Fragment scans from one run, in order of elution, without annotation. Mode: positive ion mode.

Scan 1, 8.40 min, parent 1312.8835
723.4936/0.123
724.5020/0.223
725.5017/0.117
756.5336/0.186
780.5642/0.106
782.5668/1.000
783.5696/0.668
784.5563/0.146
784.6060/0.127
786.5938/0.272

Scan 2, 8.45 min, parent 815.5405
184.0710/1.000
312.2747/0.121
313.2810/0.121
330.2339/0.139
363.2962/0.130
463.2128/0.119
479.3301/0.151
483.2539/0.133
659.3774/0.124
691.1068/0.121

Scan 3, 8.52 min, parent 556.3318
130.0744/0.127
158.9764/0.231
160.9710/0.339
275.0371/0.275
277.0396/0.275
282.2765/1.000
282.3146/0.275
283.2799/0.251
339.2152/0.169
339.2792/0.143

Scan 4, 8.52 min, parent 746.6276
184.0731/1.000
185.0745/0.093
335.2493/0.090
338.2701/0.073
408.7513/0.071
603.5278/0.132
604.5288/0.080
734.5676/0.143
735.5613/0.077
744.5799/0.102

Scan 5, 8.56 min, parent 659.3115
229.1632/0.111
256.1805/0.120
339.2873/1.000
340.2881/0.141
345.2089/0.331
350.2242/0.107
351.2228/0.111
368.1400/0.119
582.2363/0.145
637.2993/0.169

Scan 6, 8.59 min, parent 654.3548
345.2048/0.295
346.2099/0.187
351.2265/1.000
351.2898/0.152
352.2282/0.205
393.0808/0.174
525.1846/0.154
581.2452/0.456
637.3015/0.975
638.3028/0.506

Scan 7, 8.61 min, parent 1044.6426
221.1753/0.290
222.1785/0.163
250.1785/0.279
251.1817/0.080
266.1738/0.173
408.3054/1.000
409.3074/0.111
659.2850/0.237
660.2929/0.098
783.5571/0.091

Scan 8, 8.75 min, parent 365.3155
179.1803/0.562
195.1200/0.506
203.0269/0.494
206.2027/0.517
206.8288/0.562
259.0830/0.562
318.8767/0.573
334.3140/0.494
363.0995/0.528
363.1571/1.000

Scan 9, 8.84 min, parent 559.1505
173.0735/0.377
225.0377/0.314
226.0416/0.431
282.2808/0.397
283.2865/0.412
299.0706/0.466
301.2085/1.000
373.1027/0.353
478.3238/0.338
557.3329/0.593

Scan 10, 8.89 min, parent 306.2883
158.9772/1.000
163.1083/0.707
173.1313/0.586
213.0611/0.535
243.8598/0.657
260.1636/0.626
263.8993/0.545
281.9003/0.525
304.2140/0.556
304.2626/0.717

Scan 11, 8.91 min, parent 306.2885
158.9881/0.315
161.0896/0.264
169.1572/0.270
173.1340/0.258
180.0764/0.416
197.0368/0.264
254.2801/0.253
275.0400/0.270
304.1516/0.253
304.2999/1.000

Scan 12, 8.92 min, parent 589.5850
163.0220/0.081
175.1450/0.076
275.1406/0.087
304.2605/0.074
306.2056/0.078
306.2767/1.000
307.2796/0.292
347.1338/0.075
348.2912/0.085
587.5474/0.161

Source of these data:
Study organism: Homo sapiens
Mass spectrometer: maXis
Preparation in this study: Samples extracted with ethyl acetate or methanol; analysed by LC-MS/MS on a maXis qTOF instrument.
Clinical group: cystic fibrosis
Extract: ethyl acetate
Study: Lung cysticFibrosis tandemMS
